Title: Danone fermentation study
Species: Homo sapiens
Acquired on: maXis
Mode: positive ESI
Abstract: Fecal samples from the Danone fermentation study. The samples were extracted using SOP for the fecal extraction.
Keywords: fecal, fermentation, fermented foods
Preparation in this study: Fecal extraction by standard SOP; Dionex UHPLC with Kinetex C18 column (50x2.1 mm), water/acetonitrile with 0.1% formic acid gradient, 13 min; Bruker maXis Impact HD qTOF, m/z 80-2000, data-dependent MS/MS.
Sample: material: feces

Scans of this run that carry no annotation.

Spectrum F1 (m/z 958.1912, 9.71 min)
mz 958.1852 intens 100, mz 621.4232 intens 25, mz 795.5419 intens 22, mz 563.3743 intens 20, mz 737.5038 intens 18, mz 505.3319 intens 17, mz 679.4564 intens 16, mz 854.5945 intens 15, mz 911.6230 intens 15, mz 157.1196 intens 14, mz 244.1607 intens 14, mz 175.1336 intens 14, mz 564.3804 intens 14, mz 447.2989 intens 12, mz 738.5063 intens 11, mz 680.4602 intens 11, mz 681.4675 intens 11, mz 853.5807 intens 11, mz 622.4125 intens 10, mz 429.2837 intens 10, mz 956.2136 intens 9, mz 955.7020 intens 9, mz 302.2120 intens 8, mz 365.1427 intens 8, mz 389.2503 intens 8, mz 912.6582 intens 7, mz 677.4520 intens 7, mz 101.1005 intens 7

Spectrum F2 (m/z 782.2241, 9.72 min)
mz 782.2260 intens 100, mz 117.0906 intens 62, mz 447.2965 intens 46, mz 679.4594 intens 41, mz 157.1220 intens 38, mz 267.1812 intens 32, mz 87.0435 intens 30, mz 409.2673 intens 30, mz 780.5397 intens 28, mz 505.3339 intens 28, mz 779.4982 intens 27, mz 563.3762 intens 23, mz 583.3899 intens 23, mz 737.4985 intens 22, mz 525.3421 intens 20, mz 200.1315 intens 19, mz 186.1261 intens 19, mz 175.1308 intens 19, mz 467.3071 intens 19, mz 496.3309 intens 18, mz 389.2548 intens 18, mz 776.8773 intens 18, mz 233.1768 intens 17, mz 670.4810 intens 17, mz 778.5437 intens 15, mz 779.6005 intens 15, mz 506.3481 intens 15

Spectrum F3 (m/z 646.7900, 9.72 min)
mz 337.1048 intens 100, mz 215.1483 intens 36, mz 267.1759 intens 32, mz 186.1239 intens 26, mz 563.3798 intens 22, mz 117.0901 intens 22, mz 496.3325 intens 18, mz 621.4182 intens 18, mz 325.2174 intens 17, mz 247.8304 intens 17, mz 505.3327 intens 16, mz 81.0312 intens 16, mz 646.7969 intens 15, mz 496.8332 intens 14, mz 447.2957 intens 13, mz 244.1653 intens 13, mz 409.2705 intens 13, mz 306.2046 intens 13, mz 175.1329 intens 12, mz 99.0790 intens 12, mz 157.1226 intens 11, mz 438.2906 intens 11, mz 640.7853 intens 10, mz 305.8672 intens 10, mz 248.1601 intens 10, mz 467.3080 intens 10, mz 409.7677 intens 9, mz 389.2500 intens 9

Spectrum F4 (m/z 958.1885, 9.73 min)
mz 958.1860 intens 100, mz 175.1306 intens 27, mz 737.5017 intens 27, mz 679.4579 intens 23, mz 621.4156 intens 20, mz 447.2928 intens 17, mz 563.3786 intens 16, mz 795.5505 intens 15, mz 117.0885 intens 14, mz 738.5118 intens 14, mz 853.5910 intens 14, mz 505.3338 intens 14, mz 912.6287 intens 13, mz 796.5522 intens 11, mz 854.5834 intens 11, mz 911.6267 intens 11, mz 233.1793 intens 11, mz 273.1844 intens 10, mz 389.2524 intens 9, mz 955.6962 intens 9, mz 115.0729 intens 9, mz 950.1809 intens 9, mz 99.0806 intens 8, mz 956.2158 intens 8, mz 680.4680 intens 7, mz 313.1919 intens 7, mz 564.3787 intens 7, mz 302.2051 intens 7, mz 949.6844 intens 7, mz 777.5323 intens 7, mz 953.6974 intens 7, mz 157.1166 intens 6, mz 206.1389 intens 6, mz 954.6404 intens 6, mz 87.0420 intens 6, mz 622.4260 intens 6

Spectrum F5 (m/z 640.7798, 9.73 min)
mz 638.4269 intens 100, mz 467.3088 intens 100, mz 117.0908 intens 99, mz 638.0963 intens 97, mz 438.2864 intens 89, mz 505.3389 intens 79, mz 337.1033 intens 70, mz 447.2951 intens 69, mz 639.1027 intens 67, mz 638.7651 intens 64, mz 247.8327 intens 62, mz 389.2492 intens 58, mz 244.1638 intens 58, mz 267.1735 intens 58, mz 621.4097 intens 56, mz 227.8103 intens 54, mz 248.1656 intens 52, mz 409.2630 intens 51, mz 525.3660 intens 48, mz 495.3187 intens 48, mz 380.2477 intens 47, mz 233.1810 intens 46, mz 157.1205 intens 45, mz 286.8650 intens 45, mz 273.1844 intens 44, mz 87.0444 intens 44, mz 506.3407 intens 42, mz 325.2105 intens 39, mz 99.0808 intens 38, mz 408.2635 intens 37, mz 115.0724 intens 36, mz 235.1577 intens 36, mz 409.7616 intens 35, mz 387.2391 intens 35, mz 637.9384 intens 32, mz 331.2081 intens 31

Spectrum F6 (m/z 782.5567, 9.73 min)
mz 782.5549 intens 100, mz 496.3316 intens 43, mz 780.5613 intens 40, mz 467.3136 intens 37, mz 447.2900 intens 36, mz 679.4598 intens 32, mz 779.5095 intens 31, mz 389.2545 intens 30, mz 621.4122 intens 30, mz 244.1640 intens 29, mz 305.8699 intens 29, mz 87.0424 intens 28, mz 563.3785 intens 27, mz 117.0916 intens 27, mz 778.5267 intens 26, mz 175.1338 intens 26, mz 363.9150 intens 24, mz 233.1743 intens 24, mz 371.2366 intens 23, mz 247.8288 intens 22, mz 445.2755 intens 22, mz 738.5093 intens 22, mz 215.1407 intens 21, mz 779.6135 intens 21

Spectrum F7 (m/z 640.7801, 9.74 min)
mz 438.2885 intens 100, mz 409.2672 intens 87, mz 273.1841 intens 81, mz 447.2959 intens 77, mz 99.0809 intens 75, mz 117.0906 intens 72, mz 267.1759 intens 68, mz 563.3846 intens 65, mz 638.0935 intens 60, mz 175.1328 intens 57, mz 157.1023 intens 56, mz 638.4227 intens 55, mz 244.1650 intens 53, mz 467.3123 intens 53, mz 215.1433 intens 52, mz 81.0312 intens 50, mz 233.1740 intens 50, mz 186.1220 intens 49, mz 286.8606 intens 48, mz 505.3333 intens 47, mz 302.2098 intens 44, mz 101.0959 intens 43, mz 389.2506 intens 42, mz 638.7579 intens 41, mz 621.4163 intens 40, mz 603.4059 intens 40, mz 337.1017 intens 38, mz 325.1946 intens 38, mz 325.2291 intens 37, mz 496.3327 intens 37, mz 467.8117 intens 35, mz 438.7856 intens 35, mz 554.3758 intens 33, mz 87.0429 intens 32, mz 331.2205 intens 29, mz 409.7713 intens 29

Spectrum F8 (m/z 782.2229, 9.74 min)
mz 782.2262 intens 100, mz 87.0435 intens 59, mz 679.4627 intens 40, mz 780.5108 intens 29, mz 779.5206 intens 29, mz 467.3092 intens 28, mz 438.2908 intens 25, mz 99.0811 intens 23, mz 525.3544 intens 22, mz 780.2419 intens 22, mz 525.8609 intens 22, mz 157.1190 intens 21, mz 422.2943 intens 21, mz 496.8349 intens 21, mz 780.5667 intens 21, mz 313.1985 intens 21, mz 779.2078 intens 21, mz 780.2104 intens 20, mz 438.7947 intens 19, mz 778.5274 intens 19, mz 117.0897 intens 19, mz 233.1736 intens 17, mz 342.9209 intens 17, mz 157.0981 intens 17, mz 622.4230 intens 16

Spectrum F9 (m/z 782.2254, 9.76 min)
mz 782.2214 intens 100, mz 117.0898 intens 24, mz 679.4595 intens 24, mz 563.3774 intens 24, mz 525.3520 intens 24, mz 779.5244 intens 23, mz 780.2447 intens 21, mz 505.3339 intens 21, mz 87.0444 intens 20, mz 583.3940 intens 20, mz 175.1343 intens 19, mz 99.0826 intens 19, mz 447.2852 intens 19, mz 496.3303 intens 19, mz 737.5062 intens 18, mz 778.5406 intens 17, mz 780.5744 intens 17, mz 525.8563 intens 17, mz 779.5641 intens 16, mz 409.2750 intens 15, mz 438.2913 intens 14, mz 780.5231 intens 14, mz 325.2216 intens 14, mz 670.9634 intens 14

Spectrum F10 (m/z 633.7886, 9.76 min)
mz 117.0902 intens 100, mz 108.0855 intens 54, mz 175.1319 intens 50, mz 137.1039 intens 40, mz 273.1892 intens 32, mz 244.1655 intens 30, mz 195.8050 intens 30, mz 233.1722 intens 29, mz 99.0801 intens 27, mz 563.3762 intens 27, mz 234.8326 intens 24, mz 291.2142 intens 23, mz 631.4022 intens 22, mz 317.8929 intens 22, mz 302.2044 intens 21, mz 215.1484 intens 19, mz 389.2499 intens 19, mz 81.0336 intens 19, mz 254.1821 intens 16, mz 631.5721 intens 16, mz 631.5106 intens 16, mz 186.1292 intens 16, mz 621.4259 intens 14, mz 87.0450 intens 14, mz 195.1481 intens 14, mz 319.1821 intens 14, mz 349.2659 intens 14, mz 259.8517 intens 13, mz 206.1366 intens 12, mz 166.1275 intens 12, mz 397.2613 intens 12, mz 599.4316 intens 11, mz 157.1181 intens 11, mz 447.2856 intens 11, mz 325.1944 intens 11, mz 417.2532 intens 11

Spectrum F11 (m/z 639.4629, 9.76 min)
mz 247.8299 intens 100, mz 117.0905 intens 88, mz 467.3009 intens 80, mz 447.2954 intens 72, mz 175.1327 intens 58, mz 186.1247 intens 57, mz 438.2894 intens 54, mz 505.3379 intens 53, mz 233.1751 intens 44, mz 409.2676 intens 43, mz 389.2477 intens 43, mz 267.1801 intens 40, mz 81.0313 intens 38, mz 244.1700 intens 38, mz 115.0712 intens 34, mz 380.2442 intens 34, mz 563.3768 intens 32, mz 331.2282 intens 29, mz 325.2120 intens 29, mz 228.8155 intens 29, mz 157.1235 intens 28, mz 438.7942 intens 28, mz 409.7690 intens 28, mz 496.3339 intens 27, mz 637.9335 intens 27, mz 380.7475 intens 27, mz 215.1432 intens 26, mz 448.2893 intens 26, mz 525.3403 intens 26, mz 302.2102 intens 26, mz 506.3441 intens 24, mz 554.3782 intens 24, mz 583.8973 intens 24, mz 621.4106 intens 23, mz 331.2029 intens 23, mz 214.1441 intens 23

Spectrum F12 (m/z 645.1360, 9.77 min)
mz 117.0908 intens 100, mz 621.4219 intens 89, mz 438.2906 intens 88, mz 447.2917 intens 87, mz 247.8309 intens 85, mz 563.3798 intens 78, mz 467.3086 intens 66, mz 244.1658 intens 64, mz 267.1747 intens 63, mz 186.1254 intens 59, mz 505.3332 intens 58, mz 81.0309 intens 50, mz 380.2465 intens 47, mz 233.1726 intens 46, mz 273.1853 intens 46, mz 331.2085 intens 45, mz 313.1975 intens 44, mz 248.1656 intens 44, mz 389.2558 intens 44, mz 325.2161 intens 43, mz 302.2067 intens 41, mz 409.7683 intens 41, mz 438.7845 intens 39, mz 409.2691 intens 36, mz 228.8203 intens 35, mz 115.0760 intens 34, mz 175.1320 intens 32, mz 305.8729 intens 32, mz 215.1453 intens 31, mz 525.3506 intens 30

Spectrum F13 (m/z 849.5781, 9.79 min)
mz 849.5784 intens 100, mz 847.6051 intens 34, mz 847.0988 intens 32, mz 826.5787 intens 15, mz 827.0779 intens 10, mz 99.0817 intens 9, mz 847.2455 intens 9, mz 846.5941 intens 9, mz 87.0450 intens 8, mz 371.2379 intens 7, mz 115.0744 intens 7, mz 164.9129 intens 7, mz 679.5144 intens 7, mz 845.6428 intens 6, mz 101.0690 intens 6, mz 845.5566 intens 6, mz 131.0317 intens 6, mz 157.1263 intens 6, mz 206.1422 intens 6, mz 679.5476 intens 5, mz 717.4718 intens 5, mz 648.4395 intens 5, mz 805.5375 intens 5, mz 846.0971 intens 5, mz 337.1015 intens 5, mz 828.5555 intens 5, mz 81.0351 intens 5, mz 678.4768 intens 4, mz 335.2158 intens 4, mz 797.5273 intens 4, mz 142.9383 intens 4, mz 259.1698 intens 4, mz 806.5319 intens 4, mz 310.8420 intens 4, mz 777.8782 intens 4, mz 808.9959 intens 4

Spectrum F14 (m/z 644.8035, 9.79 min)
mz 117.0907 intens 100, mz 505.3384 intens 98, mz 447.2931 intens 94, mz 438.2890 intens 90, mz 267.1766 intens 87, mz 389.2525 intens 82, mz 247.8310 intens 81, mz 81.0317 intens 80, mz 621.4127 intens 76, mz 563.3766 intens 65, mz 175.1328 intens 64, mz 380.2476 intens 63, mz 409.2647 intens 63, mz 467.3111 intens 62, mz 244.1663 intens 59, mz 467.8088 intens 55, mz 331.2098 intens 51, mz 325.2237 intens 51, mz 215.1450 intens 51, mz 228.8195 intens 47, mz 305.8741 intens 44, mz 273.1849 intens 41, mz 496.3304 intens 40, mz 186.1236 intens 40, mz 302.2115 intens 39, mz 287.1946 intens 37, mz 101.0952 intens 37, mz 351.2259 intens 37, mz 525.3557 intens 36, mz 286.8617 intens 33, mz 371.2400 intens 33, mz 157.1037 intens 32

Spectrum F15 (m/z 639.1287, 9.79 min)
mz 409.2666 intens 100, mz 117.0905 intens 89, mz 389.2540 intens 76, mz 438.2918 intens 66, mz 505.3355 intens 65, mz 447.2933 intens 61, mz 467.3123 intens 61, mz 267.1749 intens 55, mz 215.1505 intens 55, mz 87.0432 intens 53, mz 99.0803 intens 52, mz 247.8328 intens 51, mz 248.1653 intens 44, mz 157.1070 intens 43, mz 175.1339 intens 41, mz 429.2840 intens 41, mz 563.3737 intens 40, mz 186.1241 intens 38, mz 115.0772 intens 38, mz 233.1749 intens 37, mz 371.2419 intens 37, mz 438.7892 intens 37, mz 621.4241 intens 35, mz 409.7693 intens 35, mz 101.0954 intens 35, mz 81.0309 intens 34, mz 637.1845 intens 33, mz 516.3459 intens 32, mz 496.3126 intens 32, mz 525.3641 intens 31, mz 313.1998 intens 28, mz 273.1913 intens 28, mz 554.3742 intens 26, mz 305.8720 intens 26, mz 244.1676 intens 24, mz 286.8623 intens 24

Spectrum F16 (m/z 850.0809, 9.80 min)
mz 850.0814 intens 100, mz 847.1080 intens 38, mz 847.5953 intens 34, mz 679.5253 intens 24, mz 848.0963 intens 24, mz 826.5616 intens 11, mz 846.5817 intens 11, mz 157.1238 intens 9, mz 680.5233 intens 8, mz 797.5573 intens 8, mz 827.5806 intens 7, mz 117.0904 intens 6, mz 397.2657 intens 6, mz 337.1089 intens 6, mz 848.2427 intens 5, mz 846.1230 intens 5, mz 487.3164 intens 5, mz 365.1399 intens 5, mz 805.5223 intens 4, mz 846.7759 intens 4, mz 847.2197 intens 4, mz 827.0575 intens 4, mz 244.1733 intens 4, mz 229.1332 intens 4, mz 848.2973 intens 4, mz 115.0755 intens 4, mz 242.2845 intens 4, mz 828.0851 intens 4, mz 291.2223 intens 4, mz 847.7216 intens 3, mz 828.5618 intens 3, mz 133.1033 intens 3, mz 451.9591 intens 3, mz 805.3636 intens 3

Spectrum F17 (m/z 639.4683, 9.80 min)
mz 438.2936 intens 100, mz 247.8299 intens 90, mz 175.1341 intens 85, mz 505.3308 intens 85, mz 409.2711 intens 84, mz 99.0793 intens 75, mz 447.2914 intens 71, mz 215.1440 intens 66, mz 380.2437 intens 63, mz 496.3291 intens 63, mz 467.3083 intens 58, mz 438.7898 intens 56, mz 186.1280 intens 52, mz 563.3885 intens 52, mz 115.0739 intens 50, mz 273.1862 intens 48, mz 313.1985 intens 48, mz 117.0905 intens 47, mz 389.2537 intens 47, mz 467.8107 intens 46, mz 286.8605 intens 44, mz 244.1637 intens 43, mz 337.1043 intens 43, mz 621.4246 intens 41, mz 233.1756 intens 40, mz 351.2248 intens 39, mz 496.8413 intens 35, mz 267.1840 intens 34, mz 637.4395 intens 34, mz 248.1665 intens 33, mz 554.3708 intens 30, mz 81.0307 intens 30, mz 545.3638 intens 30, mz 637.1796 intens 29, mz 506.3388 intens 28, mz 255.1602 intens 27

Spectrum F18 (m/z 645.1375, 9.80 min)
mz 267.1786 intens 100, mz 447.2935 intens 88, mz 621.4196 intens 82, mz 186.1246 intens 78, mz 117.0916 intens 73, mz 389.2525 intens 73, mz 175.1358 intens 57, mz 247.8283 intens 56, mz 313.2005 intens 55, mz 215.1439 intens 53, mz 409.2685 intens 50, mz 244.1676 intens 48, mz 563.3815 intens 47, mz 380.2425 intens 45, mz 505.3365 intens 44, mz 233.1746 intens 42, mz 438.7950 intens 41, mz 438.2884 intens 40, mz 81.0313 intens 38, mz 248.1651 intens 37, mz 622.4299 intens 37, mz 496.3286 intens 34, mz 467.3108 intens 33, mz 331.2283 intens 31, mz 525.3540 intens 31, mz 409.7675 intens 29, mz 641.4402 intens 29, mz 305.8690 intens 29, mz 273.1926 intens 28, mz 448.3044 intens 27, mz 99.0799 intens 26, mz 302.2068 intens 25, mz 641.1107 intens 25, mz 228.8190 intens 24

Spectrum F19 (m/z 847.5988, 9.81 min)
mz 843.5601 intens 100, mz 844.5755 intens 98, mz 847.6011 intens 88, mz 844.0710 intens 73, mz 845.5721 intens 66, mz 845.0905 intens 62, mz 826.5757 intens 56, mz 679.5306 intens 53, mz 827.0773 intens 50, mz 845.6335 intens 39, mz 157.1217 intens 30, mz 807.9937 intens 29, mz 806.5465 intens 19, mz 365.1413 intens 18, mz 316.1886 intens 17, mz 846.0780 intens 17, mz 487.3186 intens 17, mz 680.5312 intens 17, mz 783.5532 intens 17, mz 843.9307 intens 17, mz 117.0897 intens 16, mz 142.9397 intens 16, mz 380.2759 intens 15, mz 380.7825 intens 15, mz 827.5695 intens 14, mz 99.0781 intens 13, mz 264.8386 intens 13, mz 354.2463 intens 13, mz 371.2393 intens 13, mz 175.1333 intens 12, mz 840.2934 intens 12, mz 805.5408 intens 12, mz 829.0554 intens 12, mz 235.1574 intens 11, mz 678.5737 intens 11, mz 79.0362 intens 11

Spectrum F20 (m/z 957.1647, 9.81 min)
mz 957.1641 intens 100, mz 679.4606 intens 54, mz 853.5886 intens 47, mz 563.3754 intens 45, mz 621.4160 intens 43, mz 737.5046 intens 41, mz 795.5356 intens 37, mz 505.3387 intens 37, mz 87.0430 intens 33, mz 117.0908 intens 33, mz 911.6313 intens 31, mz 937.1425 intens 29, mz 175.1343 intens 25, mz 854.5950 intens 25, mz 101.0953 intens 24, mz 157.1208 intens 24, mz 738.5137 intens 22, mz 233.1749 intens 21, mz 950.1863 intens 21, mz 954.6832 intens 21, mz 936.6360 intens 21, mz 796.5500 intens 21, mz 622.4230 intens 20, mz 447.2943 intens 20, mz 389.2497 intens 20, mz 99.0808 intens 19, mz 912.6295 intens 16, mz 331.2044 intens 15, mz 680.4644 intens 15, mz 506.3384 intens 15, mz 186.1240 intens 14, mz 564.3771 intens 14

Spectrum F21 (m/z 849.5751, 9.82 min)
mz 849.5813 intens 100, mz 847.5967 intens 36, mz 679.5297 intens 19, mz 157.1221 intens 16, mz 206.1393 intens 11, mz 846.6060 intens 11, mz 847.0999 intens 11, mz 680.5322 intens 11, mz 826.5633 intens 11, mz 87.0409 intens 10, mz 131.0321 intens 9, mz 99.0780 intens 9, mz 255.1653 intens 8, mz 365.1361 intens 7, mz 805.5485 intens 7, mz 117.0898 intens 7, mz 808.0187 intens 7, mz 846.1041 intens 6, mz 798.0563 intens 6, mz 371.2381 intens 6, mz 845.6052 intens 6, mz 543.3394 intens 5, mz 769.9802 intens 5, mz 828.0655 intens 5, mz 233.1776 intens 5, mz 317.2103 intens 5, mz 684.0466 intens 5, mz 846.4379 intens 5, mz 318.0582 intens 5, mz 678.5236 intens 5, mz 827.5671 intens 4, mz 322.9686 intens 4, mz 846.9779 intens 4, mz 215.1586 intens 4, mz 251.1180 intens 4, mz 345.2177 intens 4

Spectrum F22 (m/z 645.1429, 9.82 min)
mz 505.3349 intens 100, mz 186.1237 intens 71, mz 447.2912 intens 66, mz 247.8295 intens 64, mz 563.3784 intens 59, mz 621.4202 intens 54, mz 117.0900 intens 53, mz 389.2530 intens 52, mz 467.3100 intens 49, mz 267.1785 intens 49, mz 175.1339 intens 48, mz 215.1438 intens 46, mz 409.2723 intens 46, mz 99.0795 intens 46, mz 305.8728 intens 41, mz 81.0311 intens 38, mz 496.3318 intens 38, mz 273.1843 intens 37, mz 438.2924 intens 36, mz 409.7677 intens 34, mz 380.7450 intens 32, mz 233.1781 intens 31, mz 564.3810 intens 31, mz 331.2121 intens 30, mz 448.2941 intens 30, mz 325.2175 intens 29, mz 244.1658 intens 28, mz 603.4116 intens 26, mz 438.7897 intens 25, mz 380.2436 intens 25, mz 157.1223 intens 24, mz 554.3793 intens 24

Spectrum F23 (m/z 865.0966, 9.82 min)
mz 865.1026 intens 100, mz 860.9214 intens 22, mz 862.6345 intens 18, mz 861.5925 intens 17, mz 862.1407 intens 16, mz 863.5551 intens 15, mz 157.1236 intens 14, mz 862.1060 intens 12, mz 861.2559 intens 10, mz 861.1695 intens 9, mz 863.1182 intens 9, mz 215.1652 intens 8, mz 841.5764 intens 8, mz 841.9368 intens 8, mz 802.6094 intens 7, mz 679.4854 intens 7, mz 818.4142 intens 7, mz 862.7866 intens 7, mz 783.8865 intens 6, mz 581.4116 intens 6, mz 860.5751 intens 6, mz 364.9336 intens 6, mz 786.5638 intens 6, mz 229.1394 intens 5, mz 350.2568 intens 5, mz 365.1527 intens 5, mz 386.8184 intens 5, mz 409.2695 intens 5, mz 821.5609 intens 5, mz 862.8441 intens 5, mz 190.9012 intens 5, mz 235.1545 intens 5, mz 785.5533 intens 5, mz 298.8773 intens 5, mz 447.2802 intens 5, mz 531.3694 intens 5

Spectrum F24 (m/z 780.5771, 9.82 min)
mz 117.0919 intens 100, mz 447.2956 intens 87, mz 525.3537 intens 74, mz 467.3067 intens 73, mz 438.2919 intens 73, mz 679.4597 intens 73, mz 325.2252 intens 71, mz 389.2531 intens 69, mz 496.3310 intens 68, mz 737.4966 intens 67, mz 305.8747 intens 56, mz 99.0801 intens 54, mz 621.4199 intens 52, mz 233.1769 intens 51, mz 409.2690 intens 51, mz 554.3741 intens 50, mz 351.2292 intens 48, mz 101.0949 intens 47, mz 344.8996 intens 46, mz 157.1214 intens 45, mz 738.5003 intens 44, mz 583.3888 intens 44, mz 175.1328 intens 43, mz 197.1125 intens 42, mz 505.3434 intens 42, mz 273.1846 intens 42, mz 364.2510 intens 41, mz 115.0745 intens 41, mz 641.4387 intens 38

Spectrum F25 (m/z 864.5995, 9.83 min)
mz 864.5988 intens 100, mz 862.6191 intens 35, mz 860.5824 intens 29, mz 860.9156 intens 29, mz 862.1328 intens 26, mz 861.2518 intens 21, mz 861.5957 intens 14, mz 365.1370 intens 13, mz 255.2313 intens 12, mz 860.2293 intens 11, mz 861.9008 intens 10, mz 117.0885 intens 10, mz 137.1051 intens 9, mz 81.0319 intens 8, mz 87.0431 intens 8, mz 785.1044 intens 7, mz 860.5108 intens 7, mz 585.3747 intens 6, mz 190.9010 intens 6, mz 337.1020 intens 6, mz 785.5063 intens 6, mz 862.4293 intens 6, mz 783.2962 intens 6, mz 795.5723 intens 6, mz 483.2717 intens 6, mz 718.9816 intens 5, mz 853.5818 intens 5, mz 311.1791 intens 5, mz 525.4562 intens 5, mz 512.3721 intens 5, mz 599.7350 intens 5, mz 654.5020 intens 5, mz 848.0014 intens 5, mz 514.8631 intens 5, mz 759.5426 intens 5, mz 783.8776 intens 5

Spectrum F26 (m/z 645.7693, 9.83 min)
mz 447.2920 intens 100, mz 117.0920 intens 82, mz 337.1070 intens 75, mz 247.8285 intens 69, mz 505.3358 intens 68, mz 186.1246 intens 65, mz 389.2502 intens 65, mz 621.4147 intens 56, mz 563.3775 intens 55, mz 380.2490 intens 52, mz 99.0797 intens 49, mz 467.3140 intens 47, mz 286.8598 intens 46, mz 267.1780 intens 45, mz 248.1623 intens 43, mz 175.1346 intens 42, mz 467.8150 intens 41, mz 496.3333 intens 41, mz 438.2894 intens 39, mz 325.2203 intens 37, mz 305.8728 intens 35, mz 409.7693 intens 33, mz 371.2469 intens 33, mz 331.2091 intens 30, mz 302.2087 intens 30, mz 438.7942 intens 29, mz 313.2006 intens 29, mz 448.2951 intens 28, mz 233.1803 intens 26, mz 525.8426 intens 26, mz 81.0295 intens 26, mz 244.1672 intens 26

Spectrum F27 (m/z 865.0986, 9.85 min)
mz 865.1046 intens 100, mz 862.1233 intens 26, mz 860.9175 intens 17, mz 861.2573 intens 17, mz 87.0436 intens 16, mz 157.1235 intens 14, mz 365.1384 intens 12, mz 862.6234 intens 8, mz 175.1298 intens 6, mz 235.1589 intens 6, mz 863.1310 intens 6, mz 860.5934 intens 6, mz 844.0778 intens 6, mz 765.4987 intens 5, mz 787.0316 intens 5, mz 231.1394 intens 5, mz 861.9095 intens 5, mz 117.0948 intens 5, mz 593.2756 intens 4, mz 861.5357 intens 4, mz 233.1756 intens 4, mz 817.6344 intens 4, mz 429.2933 intens 4, mz 861.5956 intens 4, mz 99.0796 intens 4, mz 353.2487 intens 4, mz 449.9730 intens 4, mz 862.5676 intens 4, mz 153.0869 intens 4, mz 262.1163 intens 4, mz 845.3967 intens 4, mz 158.1322 intens 4, mz 860.7927 intens 4, mz 862.5158 intens 4, mz 592.3960 intens 3, mz 699.4458 intens 3

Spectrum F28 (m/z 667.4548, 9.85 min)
mz 667.4572 intens 100, mz 87.0436 intens 27, mz 648.1099 intens 27, mz 648.4459 intens 23, mz 665.4546 intens 16, mz 665.1181 intens 15, mz 247.8336 intens 15, mz 81.0324 intens 15, mz 365.1328 intens 14, mz 665.3379 intens 14, mz 429.2836 intens 11, mz 664.4615 intens 11, mz 186.1275 intens 10, mz 467.3136 intens 10, mz 665.2388 intens 10, mz 245.1936 intens 9, mz 255.1519 intens 9, mz 664.0966 intens 9, mz 264.2728 intens 9, mz 559.5934 intens 9, mz 282.2831 intens 9, mz 665.5464 intens 9, mz 117.0876 intens 9, mz 337.1037 intens 9, mz 366.1428 intens 8, mz 447.2940 intens 8, mz 660.4408 intens 8, mz 343.7674 intens 8, mz 319.1805 intens 8

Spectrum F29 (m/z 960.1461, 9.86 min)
mz 960.1458 intens 100, mz 958.1847 intens 45, mz 957.6660 intens 23, mz 957.1652 intens 22, mz 87.0432 intens 9, mz 937.1391 intens 6, mz 795.5524 intens 6, mz 505.3387 intens 5, mz 737.5047 intens 5, mz 936.6379 intens 5, mz 563.3771 intens 4, mz 621.4230 intens 4, mz 447.2944 intens 4, mz 679.4582 intens 3, mz 117.0905 intens 3, mz 911.6258 intens 3, mz 937.6330 intens 3, mz 853.5823 intens 3, mz 680.4615 intens 3, mz 99.0802 intens 3, mz 938.1474 intens 2, mz 956.7146 intens 2, mz 389.2587 intens 2, mz 233.1761 intens 2, mz 956.2032 intens 2, mz 958.0035 intens 2, mz 186.1234 intens 2, mz 957.3345 intens 2, mz 854.5829 intens 2, mz 302.2082 intens 2, mz 273.1843 intens 2, mz 956.6511 intens 2, mz 955.6996 intens 2, mz 738.5143 intens 2, mz 908.1251 intens 2, mz 958.3457 intens 2

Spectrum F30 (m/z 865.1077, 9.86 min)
mz 865.1028 intens 100, mz 862.6188 intens 23, mz 861.2480 intens 22, mz 862.1074 intens 21, mz 860.9283 intens 16, mz 863.5856 intens 13, mz 861.5918 intens 12, mz 863.1279 intens 8, mz 87.0432 intens 8, mz 117.0886 intens 8, mz 123.1177 intens 7, mz 861.9188 intens 7, mz 860.5792 intens 7, mz 861.6549 intens 6, mz 861.5223 intens 6, mz 264.1821 intens 5, mz 585.3651 intens 5, mz 581.3995 intens 5, mz 862.2457 intens 4, mz 101.0970 intens 4, mz 203.1268 intens 4, mz 233.1670 intens 4, mz 835.5672 intens 4, mz 786.5416 intens 4, mz 338.1082 intens 4, mz 582.4294 intens 4, mz 161.1037 intens 4, mz 255.1562 intens 4, mz 345.2014 intens 4, mz 701.3875 intens 4, mz 526.6627 intens 3, mz 592.2444 intens 3, mz 862.0080 intens 3, mz 863.1917 intens 3, mz 563.3785 intens 3, mz 796.5433 intens 3

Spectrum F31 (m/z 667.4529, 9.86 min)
mz 667.4566 intens 100, mz 117.0902 intens 12, mz 213.1161 intens 9, mz 665.1305 intens 8, mz 648.4471 intens 8, mz 365.1391 intens 7, mz 101.0703 intens 6, mz 660.1334 intens 6, mz 651.6522 intens 6, mz 582.3909 intens 6, mz 445.2657 intens 6, mz 664.4785 intens 6, mz 619.4136 intens 5, mz 467.3074 intens 5, mz 325.2181 intens 5, mz 175.1312 intens 5, mz 234.0868 intens 5, mz 583.3715 intens 5, mz 305.8812 intens 5, mz 389.2490 intens 5, mz 233.1830 intens 5, mz 267.1855 intens 4, mz 573.8286 intens 4

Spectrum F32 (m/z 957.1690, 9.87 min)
mz 957.1672 intens 100, mz 87.0453 intens 60, mz 936.6368 intens 50, mz 937.1384 intens 46, mz 937.6470 intens 36, mz 955.1948 intens 28, mz 679.4681 intens 25, mz 795.5516 intens 23, mz 621.4222 intens 21, mz 737.4926 intens 21, mz 117.0896 intens 19, mz 563.3737 intens 19, mz 853.5931 intens 18, mz 738.5021 intens 18, mz 389.2528 intens 15, mz 505.3320 intens 15, mz 911.6241 intens 15, mz 447.3027 intens 13, mz 707.4516 intens 12, mz 938.1534 intens 12, mz 313.1956 intens 11, mz 954.6833 intens 11, mz 680.4575 intens 10, mz 203.1245 intens 10, mz 953.7218 intens 10, mz 851.5862 intens 9, mz 81.0306 intens 9, mz 101.0973 intens 9, mz 118.0914 intens 9, mz 873.0755 intens 9, mz 564.3807 intens 9, mz 719.4980 intens 9

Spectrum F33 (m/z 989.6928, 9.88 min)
mz 989.6877 intens 100, mz 987.7171 intens 17, mz 987.2130 intens 15, mz 986.7006 intens 14, mz 960.6556 intens 8, mz 961.1602 intens 8, mz 959.6440 intens 8, mz 337.1072 intens 7, mz 365.1421 intens 7, mz 961.6752 intens 7, mz 986.2142 intens 5, mz 821.5140 intens 5, mz 445.2638 intens 5, mz 621.4233 intens 5, mz 737.4969 intens 5, mz 823.5480 intens 4, mz 679.4715 intens 4, mz 903.7052 intens 4, mz 960.1384 intens 4, mz 371.2378 intens 4, mz 907.2983 intens 4, mz 117.0917 intens 4, mz 962.2060 intens 4, mz 81.0317 intens 3, mz 531.3437 intens 3, mz 366.1331 intens 3, mz 961.3996 intens 3, mz 521.3499 intens 3, mz 815.5516 intens 3, mz 447.2941 intens 3, mz 680.4509 intens 3, mz 953.5895 intens 3, mz 951.6753 intens 3, mz 323.2082 intens 3, mz 705.7372 intens 3, mz 819.4044 intens 3

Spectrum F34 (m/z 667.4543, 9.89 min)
mz 667.4551 intens 100, mz 665.8123 intens 7, mz 117.0900 intens 6, mz 215.1462 intens 5, mz 305.8719 intens 5, mz 665.4721 intens 5, mz 267.1768 intens 5, mz 365.1349 intens 4, mz 665.1299 intens 4, mz 389.2546 intens 4, mz 503.3186 intens 4, mz 438.2906 intens 4, mz 101.0710 intens 4, mz 244.1704 intens 4, mz 505.3287 intens 4, mz 273.1879 intens 4, mz 175.1317 intens 3, mz 87.0449 intens 3, mz 325.2242 intens 3, mz 664.4443 intens 3, mz 186.1242 intens 3, mz 648.1108 intens 3, mz 203.1185 intens 3, mz 206.1438 intens 3, mz 331.2231 intens 3, mz 157.1053 intens 3, mz 665.3577 intens 3

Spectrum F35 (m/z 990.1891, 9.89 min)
mz 990.1908 intens 100, mz 988.6851 intens 35, mz 987.7115 intens 16, mz 987.2086 intens 13, mz 986.6981 intens 8, mz 988.2183 intens 7, mz 960.1476 intens 6, mz 337.1029 intens 5, mz 680.4571 intens 4, mz 737.5113 intens 4, mz 795.5450 intens 4, mz 960.6355 intens 4, mz 115.0770 intens 4, mz 988.5402 intens 4, mz 911.6321 intens 3, mz 912.6428 intens 3, mz 986.2158 intens 3, mz 365.1436 intens 3, mz 961.1501 intens 3, mz 277.9692 intens 3, mz 447.2862 intens 3, mz 796.5591 intens 2, mz 853.5660 intens 2, mz 946.9451 intens 2, mz 966.1876 intens 2, mz 987.1033 intens 2, mz 987.8990 intens 2, mz 212.1427 intens 2, mz 685.5406 intens 2, mz 960.6829 intens 2, mz 368.9927 intens 2, mz 621.4202 intens 2, mz 157.0996 intens 2, mz 171.2240 intens 2, mz 902.1273 intens 2, mz 200.1128 intens 2

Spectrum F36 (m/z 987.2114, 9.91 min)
mz 987.2114 intens 100, mz 117.0916 intens 69, mz 983.7057 intens 39, mz 853.5820 intens 37, mz 157.1220 intens 34, mz 563.3739 intens 33, mz 621.4294 intens 32, mz 795.5351 intens 28, mz 911.6422 intens 27, mz 679.4709 intens 26, mz 337.1061 intens 26, mz 969.6432 intens 25, mz 233.1761 intens 25, mz 313.2060 intens 23, mz 624.4230 intens 22, mz 901.5951 intens 22, mz 983.6484 intens 21, mz 984.3766 intens 20, mz 677.4357 intens 18, mz 902.6345 intens 18, mz 985.2435 intens 17, mz 331.2137 intens 17, mz 737.5114 intens 17, mz 967.6508 intens 17, mz 978.3472 intens 17, mz 186.1236 intens 16, mz 735.4938 intens 16, mz 912.6407 intens 16

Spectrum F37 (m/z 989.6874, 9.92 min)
mz 989.6890 intens 100, mz 987.7047 intens 14, mz 987.2110 intens 13, mz 986.6956 intens 7, mz 117.0907 intens 4, mz 795.5456 intens 3, mz 447.2922 intens 3, mz 737.4929 intens 3, mz 986.1994 intens 3, mz 337.1056 intens 3, mz 621.4206 intens 3, mz 87.0422 intens 2, mz 175.1305 intens 2, mz 389.2485 intens 2, mz 986.7656 intens 2, mz 679.4572 intens 2, mz 563.3600 intens 2, mz 853.6006 intens 2, mz 911.6221 intens 2, mz 961.6727 intens 2, mz 960.6782 intens 2, mz 115.0742 intens 2, mz 960.1229 intens 2, mz 985.7473 intens 2, mz 738.5084 intens 2, mz 961.1895 intens 2, mz 902.6370 intens 1, mz 986.1459 intens 1, mz 903.1224 intens 1, mz 965.6612 intens 1, mz 959.6376 intens 1, mz 244.1728 intens 1, mz 985.1647 intens 1, mz 980.2086 intens 1

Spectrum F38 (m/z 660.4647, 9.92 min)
mz 657.7775 intens 100, mz 657.4327 intens 98, mz 658.4434 intens 52, mz 247.8304 intens 50, mz 273.1837 intens 45, mz 117.0893 intens 45, mz 447.2943 intens 43, mz 658.1104 intens 38, mz 467.8114 intens 35, mz 233.1741 intens 35, mz 438.2924 intens 32, mz 267.1816 intens 30, mz 641.4380 intens 27, mz 351.2292 intens 25, mz 380.2509 intens 25, mz 186.1236 intens 24, mz 175.1304 intens 24, mz 505.3360 intens 22, mz 99.0800 intens 21, mz 157.1017 intens 21, mz 657.3544 intens 21, mz 387.2351 intens 21, mz 313.1944 intens 20, mz 563.3835 intens 20, mz 228.8214 intens 19, mz 467.3218 intens 18, mz 215.1533 intens 17, mz 389.2500 intens 17, mz 621.4285 intens 17, mz 658.7892 intens 17, mz 301.1920 intens 17, mz 345.2374 intens 17, mz 365.1423 intens 16, mz 409.7741 intens 16, mz 551.3337 intens 16, mz 310.2317 intens 16

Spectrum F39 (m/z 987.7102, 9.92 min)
mz 987.7182 intens 100, mz 737.5040 intens 29, mz 215.1439 intens 27, mz 679.4631 intens 25, mz 911.6360 intens 23, mz 795.5457 intens 22, mz 853.5992 intens 20, mz 986.1866 intens 20, mz 985.7409 intens 18, mz 895.4423 intens 15, mz 960.6600 intens 14, mz 969.6684 intens 14, mz 983.7176 intens 13, mz 564.3782 intens 13, mz 738.5213 intens 13, mz 621.4250 intens 12, mz 735.4858 intens 11, mz 157.1266 intens 11, mz 505.3167 intens 10, mz 984.7403 intens 10, mz 985.2317 intens 10, mz 175.1355 intens 10, mz 365.1360 intens 10, mz 681.4708 intens 10, mz 503.3329 intens 9, mz 796.5429 intens 9, mz 87.0428 intens 9, mz 117.0978 intens 9, mz 618.4070 intens 9, mz 934.6550 intens 9, mz 273.1824 intens 8, mz 902.6029 intens 8, mz 959.6827 intens 8, mz 447.2918 intens 8, mz 563.3682 intens 8, mz 902.0908 intens 8

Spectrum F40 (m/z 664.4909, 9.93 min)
mz 117.0908 intens 100, mz 447.2953 intens 73, mz 621.4197 intens 60, mz 186.1236 intens 59, mz 563.3790 intens 55, mz 389.2518 intens 54, mz 438.7869 intens 49, mz 306.2062 intens 48, mz 175.1359 intens 47, mz 87.0451 intens 45, mz 438.2916 intens 42, mz 344.9029 intens 40, mz 247.8286 intens 37, mz 351.2262 intens 37, mz 505.3340 intens 36, mz 81.0297 intens 36, mz 622.4219 intens 36, mz 273.1911 intens 33, mz 99.0803 intens 31, mz 661.4701 intens 31, mz 380.2434 intens 30
